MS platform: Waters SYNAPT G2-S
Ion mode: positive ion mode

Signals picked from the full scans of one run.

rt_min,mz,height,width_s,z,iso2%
1.88,280.1896,1.0e3,25,-,-
1.88,188.1756,8.9e2,20,-,-
1.88,322.2100,8.7e2,41,-,-
1.88,751.5632,8.0e2,15,-,-
1.88,189.1342,7.8e2,29,-,-
1.88,323.1947,7.5e2,91,-,-
1.88,376.9307,6.5e2,175,-,-
1.88,100.0755,6.0e2,44,-,-
1.88,135.1201,5.9e2,209,-,-
1.88,119.0891,5.5e2,20,-,-
1.88,537.4862,5.4e2,99,-,-
1.88,240.9865,5.2e2,24,-,-
1.88,125.0257,4.6e2,32,-,-
1.96,224.1271,1.1e3,24,-,-
1.96,247.1833,7.7e2,61,-,-
1.96,308.2187,7.6e2,69,-,-
1.96,841.6748,6.4e2,29,-,-
2.02,752.2369,9.1e2,62,-,-
2.02,818.6561,4.8e2,69,-,-
2.08,829.6579,1.2e3,33,-,-
2.08,325.1872,9.8e2,20,-,-
2.08,841.6506,7.4e2,33,-,-
2.08,747.5545,4.7e2,40,-,-
2.16,184.1695,6.7e2,32,-,-
2.16,804.6493,5.4e2,86,-,-
2.16,731.5266,5.4e2,73,-,-
2.16,813.5931,4.8e2,37,-,-
2.16,635.4045,4.3e2,36,-,-
2.16,824.7642,3.9e2,86,-,-
2.22,402.3544,1.0e3,54,-,-
2.22,362.3668,5.5e2,25,-,-
2.22,696.6456,4.3e2,21,-,-
2.22,665.4513,3.9e2,24,-,-
2.22,802.6225,3.6e2,25,-,-
2.30,335.1218,8.3e2,57,-,-
2.30,237.1572,6.2e2,33,-,-
2.30,775.6177,6.2e2,147,-,-
2.30,193.1447,5.5e2,98,-,-
2.30,331.1500,5.4e2,81,-,-
2.30,773.5746,5.1e2,45,-,-
2.30,746.5531,5.1e2,17,-,-
2.30,389.1926,4.0e2,42,-,-
2.30,706.4941,3.6e2,37,-,-
2.30,405.2233,3.6e2,33,-,-
2.30,649.4343,3.3e2,37,-,-
2.30,652.4127,3.2e2,37,-,-
2.30,170.0958,2.6e2,33,-,-
2.36,844.6796,1.1e3,86,-,-
2.36,324.3247,1.1e3,69,-,-
2.36,489.3157,9.4e2,139,-,-
2.36,837.2364,9.2e2,160,-,-
2.36,787.6086,9.0e2,192,1,65
2.36,817.6468,8.7e2,45,-,-
2.36,629.3110,8.1e2,52,-,-
2.36,437.2037,6.9e2,45,-,-
2.36,522.5914,6.5e2,37,-,-
2.36,561.3713,5.0e2,37,-,-
2.36,723.4569,4.2e2,25,-,-
2.36,489.0533,3.7e2,70,-,-
2.36,281.0999,3.7e2,82,-,-
2.44,209.1647,1.1e3,32,-,-
2.44,846.6939,9.7e2,45,1,-
2.44,815.6247,9.6e2,45,-,-
2.44,832.6876,9.4e2,94,-,-
2.44,268.2974,6.5e2,29,-,-
2.44,801.6186,5.5e2,33,-,-
2.44,621.3996,5.1e2,45,-,-
2.44,760.5802,4.9e2,66,-,-
2.44,759.5533,4.7e2,40,-,-
2.44,520.1365,4.7e2,44,-,-
2.44,454.2104,4.5e2,40,-,-
2.44,250.1905,4.3e2,66,-,-
2.44,814.6362,4.3e2,44,-,-
2.44,788.5900,4.3e2,69,-,-
2.44,227.2012,4.1e2,98,-,-
2.44,233.1613,4.0e2,33,-,-
2.44,162.8990,3.8e2,36,-,-
2.44,570.5931,3.7e2,29,-,-
2.50,335.1656,1.3e3,57,-,-
2.50,371.3261,8.1e2,52,-,-
2.50,291.1399,6.9e2,33,-,-
2.50,732.5379,5.7e2,62,-,-
2.50,783.1435,5.7e2,176,-,-
2.50,417.0323,5.2e2,49,-,-
2.50,283.1729,4.9e2,37,-,-
2.50,459.3038,4.5e2,61,-,-
2.50,840.6266,4.4e2,64,-,-
2.50,762.5593,4.2e2,41,-,-
2.50,158.1542,3.8e2,32,-,-
2.56,423.2142,8.1e2,20,-,-
2.56,307.1145,7.1e2,37,-,-
2.56,802.6384,6.8e2,57,-,-
2.56,719.5162,6.8e2,54,1,-
2.56,710.2016,6.1e2,94,-,-
2.56,313.3197,6.0e2,66,-,-
2.56,393.2989,5.8e2,44,-,-
2.56,813.6141,5.8e2,49,-,-
2.56,347.3138,5.3e2,52,-,-
2.56,427.3869,5.2e2,24,-,-
2.56,796.7314,5.2e2,54,-,-
2.56,234.1846,4.2e2,36,-,-
2.56,119.0872,3.9e2,42,-,-
2.56,838.2320,3.4e2,32,-,-
2.64,571.2699,1.1e3,17,-,-
2.64,283.0479,8.3e2,212,-,-
2.64,673.3367,6.5e2,41,-,-
2.64,717.3632,5.8e2,240,-,-
2.64,178.1226,5.7e2,86,-,-
2.64,166.1588,5.5e2,232,-,-
2.64,177.1110,5.2e2,62,-,-
2.64,790.6408,4.6e2,50,-,-
2.64,567.3264,4.0e2,50,-,-
2.64,345.1650,4.0e2,36,-,-
2.64,819.6719,3.9e2,69,-,-
2.64,401.2355,3.9e2,20,-,-
2.64,470.5771,3.6e2,52,-,-
2.64,220.1689,3.1e2,32,-,-
2.70,837.6065,8.2e2,111,1,-
2.70,487.5080,7.3e2,40,-,-
2.70,153.1384,6.3e2,343,-,-
2.70,693.1759,5.7e2,302,-,-
2.70,564.3546,5.3e2,62,-,-
2.70,193.1698,4.9e2,61,-,-
2.70,275.0474,4.7e2,20,-,-
2.70,362.3703,4.5e2,54,-,-
2.70,805.4138,4.1e2,32,-,-
2.70,665.4566,4.0e2,36,-,-
2.70,287.7787,3.6e2,37,-,-
2.70,549.4850,3.4e2,66,-,-
2.70,240.9867,3.0e2,36,-,-
2.78,538.1611,1.4e3,143,-,-
2.78,803.6534,1.1e3,62,-,-
2.78,752.2282,1.1e3,135,-,-
2.78,497.2306,1.1e3,49,-,-
2.78,301.2851,8.8e2,45,-,-
2.78,268.3004,7.6e2,45,-,-
2.78,827.6505,6.6e2,130,-,-
2.78,381.1096,6.6e2,86,-,-
2.78,126.0219,5.1e2,123,-,-
2.78,380.2944,4.9e2,70,-,-
2.78,495.5983,3.6e2,49,-,-
2.78,479.6239,3.3e2,49,-,-
2.84,497.2330,1.3e3,160,-,-
2.84,585.2847,8.7e2,139,-,-
2.84,843.6910,7.2e2,36,-,-
2.84,365.1341,5.0e2,77,-,-
2.84,371.0643,4.7e2,54,-,-
2.84,297.0450,4.6e2,54,-,-
2.84,256.2630,4.5e2,45,-,-
2.84,262.7573,4.2e2,70,-,-
2.84,244.7863,3.2e2,20,-,-
2.84,461.1959,3.1e2,20,-,-
2.92,462.2648,1.2e3,20,1,-
2.92,351.0983,1.2e3,246,-,-
2.92,782.1434,1.2e3,66,-,-
2.92,621.3954,6.6e2,69,-,-
2.92,213.8469,6.1e2,123,-,-
2.92,439.1866,4.8e2,66,-,-
2.92,240.8667,4.5e2,42,-,-
2.92,849.4421,3.9e2,44,-,-
2.92,207.1844,3.6e2,24,-,-
2.92,116.8911,3.5e2,70,-,-
2.92,570.5946,3.4e2,37,-,-
2.97,752.2363,9.6e2,15,-,-
2.97,787.6213,4.3e2,54,-,-
2.97,194.1170,3.8e2,37,-,-
2.97,153.0918,3.7e2,29,-,-
2.97,605.3917,3.1e2,29,-,-
3.03,142.0348,9.1e2,156,-,-
3.03,541.2535,8.4e2,49,-,-
3.03,789.6254,8.2e2,29,-,-
3.03,519.1360,5.8e2,168,-,-
3.03,707.1387,5.4e2,29,-,-
3.03,476.3041,4.7e2,77,-,-
3.11,320.7155,7.8e2,136,-,-
3.11,504.1051,7.2e2,225,-,-
3.11,685.4414,7.0e2,32,-,-
3.11,283.1756,5.2e2,29,-,-
3.11,206.1167,4.7e2,86,-,-
3.11,824.7735,4.3e2,33,-,-
3.11,137.0456,3.4e2,42,-,-
3.17,613.1838,1.2e3,25,-,-
3.17,410.2763,5.9e2,69,-,-
3.17,645.2346,5.5e2,32,-,-
3.17,176.1067,5.5e2,257,-,-
3.17,432.2780,5.1e2,25,-,-
3.17,829.6773,4.0e2,45,-,-
3.17,799.6151,2.8e2,36,-,-
3.25,499.1503,1.3e3,197,1,-
3.25,457.2696,8.9e2,229,-,-
3.25,547.3595,5.4e2,114,-,-
3.25,318.7186,5.4e2,106,-,-
3.25,188.1276,3.8e2,29,-,-
3.25,239.1462,3.6e2,25,-,-
3.25,144.9821,3.4e2,89,-,-
3.25,705.4898,3.2e2,20,-,-
3.31,139.1230,1.1e3,82,-,-
3.31,430.0848,8.4e2,37,-,-
3.31,362.3659,6.8e2,66,-,-
3.31,701.4146,6.6e2,29,-,-
